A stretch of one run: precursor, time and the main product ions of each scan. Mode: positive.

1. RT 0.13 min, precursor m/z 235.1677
Mass	RA
217.154	1000
193.143	356
189.064	233
178.997	331
174.877	269
172.936	193
167.170	231
163.880	192
163.061	172
158.999	409
156.887	226
151.003	209
133.055	214
128.908	303
125.939	199
106.981	186
61.035	196

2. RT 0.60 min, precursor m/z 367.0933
Mass	RA
349.430	178
348.687	224
340.139	254
325.076	63
319.006	44
316.939	93
310.272	161
308.982	1000
305.228	76
279.085	54
261.250	42
241.290	92
233.064	71

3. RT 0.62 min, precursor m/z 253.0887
Mass	RA
235.206	1000
230.213	87
217.088	191
208.763	256
197.182	166
195.052	408
193.076	264
181.166	569
179.206	81
169.072	251
167.112	109
153.088	168
143.123	105
139.132	227
135.169	184
128.895	135
127.040	112
121.019	65
113.068	99
102.976	103
94.959	76
85.120	107

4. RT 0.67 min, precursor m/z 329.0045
Mass	RA
297.113	56
293.281	98
269.035	108
252.970	1000
251.087	167
209.115	61
99.045	56

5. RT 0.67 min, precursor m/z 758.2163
Mass	RA
741.160	46
732.919	55
695.979	162
669.812	95
638.243	127
614.858	231
608.536	118
573.303	184
538.208	96
503.222	824
475.090	130
429.216	585
415.171	262
367.215	115
358.963	142
354.970	290
341.012	189
298.984	164
295.133	55
281.004	1000
251.050	130
221.091	86

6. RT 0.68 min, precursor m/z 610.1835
Mass	RA
504.687	56
496.161	68
427.745	58
415.035	85
392.460	51
355.070	1000
285.010	79
281.052	134
263.773	71
251.007	70
244.806	56
238.300	54
223.988	58
221.084	200
207.065	57
181.894	63
172.813	53
128.016	52
114.918	52
94.962	50

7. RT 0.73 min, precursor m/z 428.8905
Mass	RA
421.405	149
410.926	194
395.468	52
376.384	70
371.118	71
359.119	161
348.959	124
346.993	68
341.058	1000
340.073	128
318.994	938
311.056	56
284.991	56
281.207	68
269.291	208
265.126	123
263.164	134
251.317	112
223.140	48
209.019	99
207.030	50
138.124	51
129.050	89
98.995	62
95.030	48

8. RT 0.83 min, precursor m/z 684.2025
Mass	RA
666.961	77
666.017	43
595.757	59
582.342	48
555.923	56
545.097	77
429.108	1000
428.117	159
354.924	141
341.058	166
267.217	64

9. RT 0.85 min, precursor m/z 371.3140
Mass	RA
362.391	107
356.216	296
355.246	1000
354.334	275
353.420	88
324.261	61
313.194	56
311.176	121
309.146	106
301.365	47
288.078	43
287.183	108
278.947	138
272.897	52
265.305	40
259.138	885
247.013	46
241.127	329
235.008	45
147.187	255
129.031	286
110.995	138

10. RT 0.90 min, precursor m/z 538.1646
Mass	RA
521.139	1000
519.916	232
505.144	545
476.407	81
445.276	43
343.087	69
301.054	91
283.124	72
282.194	41
281.086	99

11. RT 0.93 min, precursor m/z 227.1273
Mass	RA
210.246	271
209.102	1000
191.224	636
186.086	103
184.147	52
169.149	299
165.196	94
163.182	88
155.000	126
143.095	111
139.044	93
123.014	141
109.094	59
95.018	183
88.042	76
84.101	190

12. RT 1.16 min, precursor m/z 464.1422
Mass	RA
454.418	190
447.176	1000
445.942	54
439.309	41
419.463	135
406.860	86
404.079	114
380.273	41
344.063	56
307.175	93
300.901	62
228.066	79
171.066	77
157.027	40
150.863	65

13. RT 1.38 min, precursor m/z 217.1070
Mass	RA
200.108	141
199.117	1000
173.075	528
155.074	418
128.936	64
111.006	118

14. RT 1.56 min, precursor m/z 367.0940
Mass	RA
349.297	505
340.837	40
340.014	1000
335.361	92
330.977	89
322.924	104
309.059	716
306.764	45
304.805	71
303.333	66
284.328	83
264.966	65
260.884	80
251.223	56
227.014	139
196.045	117
165.080	40
149.024	48
144.914	56
81.019	45

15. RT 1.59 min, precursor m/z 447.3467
Mass	RA
432.313	63
431.231	1000
430.027	255
429.125	311
387.112	48
344.038	49
328.866	73
317.299	64
307.178	405
289.187	754
163.172	74
149.081	55
141.030	461
85.122	137

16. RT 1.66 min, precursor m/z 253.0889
Mass	RA
236.197	105
235.226	1000
217.205	116
211.183	68
207.223	162
197.228	170
195.109	221
177.048	150
163.037	158
155.172	109
120.883	67
109.103	166

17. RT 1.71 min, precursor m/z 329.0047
Mass	RA
310.776	61
285.088	76
255.158	98
253.000	1000
251.044	451
209.222	55
177.045	53
175.201	89

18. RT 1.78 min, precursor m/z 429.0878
Mass	RA
411.258	230
410.323	64
402.101	46
399.129	41
383.463	48
369.024	65
366.960	112
346.970	99
342.305	72
341.061	988
329.310	60
319.015	1000
289.035	54
271.332	90
230.043	64
208.950	151
195.049	75
177.180	58
175.028	52
165.024	66
99.116	82

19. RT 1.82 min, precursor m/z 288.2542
Mass	RA
271.193	223
270.291	398
243.182	234
240.137	110
227.217	575
226.167	123
203.167	43
106.060	1000
88.110	130

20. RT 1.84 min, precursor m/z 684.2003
Mass	RA
666.696	55
647.871	40
625.379	48
599.951	40
429.114	1000
358.944	108
355.167	98
341.084	130

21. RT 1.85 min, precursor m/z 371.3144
Mass	RA
355.106	1000
353.218	136
344.901	45
329.860	100
329.054	63
308.140	56
286.850	131
259.128	727
241.085	133
147.119	440
129.030	325
111.127	122

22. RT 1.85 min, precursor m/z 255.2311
Mass	RA
238.191	282
237.176	1000
223.182	96
220.177	146
219.145	178
209.223	42
197.188	58
195.125	122
177.024	123
171.185	50
157.123	107
150.103	61
123.116	80
99.022	48
83.000	97

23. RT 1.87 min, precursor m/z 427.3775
Mass	RA
409.216	107
406.977	44
328.939	84
315.272	336
287.200	267
269.102	1000
185.032	210
128.980	167
111.023	91

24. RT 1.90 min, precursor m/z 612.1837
Mass	RA
606.646	136
594.949	303
582.973	90
578.935	41
566.542	41
552.040	52
519.350	93
509.012	85
490.980	159
467.446	43
419.437	57
357.112	1000
356.138	67
355.125	684
267.094	77
206.095	82

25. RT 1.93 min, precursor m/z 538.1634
Mass	RA
521.225	1000
505.268	341
441.128	124
283.058	171
281.063	54

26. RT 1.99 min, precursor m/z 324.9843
Mass	RA
308.018	213
307.110	1000
296.952	61
289.891	127
265.128	192
209.168	102
154.104	106
149.151	42
123.014	50
111.088	75
81.020	50

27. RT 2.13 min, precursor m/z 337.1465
Mass	RA
324.911	151
319.903	207
318.939	1000
293.232	77
277.025	323
207.008	88
193.180	325
168.924	154
164.841	143
163.012	277
149.116	339
147.035	116

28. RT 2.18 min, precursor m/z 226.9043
Mass	RA
209.214	1000
191.206	334
180.923	64
169.115	200
99.042	125

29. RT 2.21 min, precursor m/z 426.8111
Mass	RA
408.928	125
399.383	49
336.203	44
326.770	60
315.265	166
297.339	64
287.247	336
269.149	1000
255.119	46
203.069	60
185.099	117
141.099	43
128.991	210
115.998	53

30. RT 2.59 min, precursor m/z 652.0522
Mass	RA
635.307	135
448.973	1000
368.935	171
346.182	54

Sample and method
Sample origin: Homo sapiens
MS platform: LTQ Orbitrap Velos
Sample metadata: method: lipidomics, positive mode; time: 3 hours; treatment: MERS-CoV delta35 mutant infection; material: Calu-3 2B4 cells
Study: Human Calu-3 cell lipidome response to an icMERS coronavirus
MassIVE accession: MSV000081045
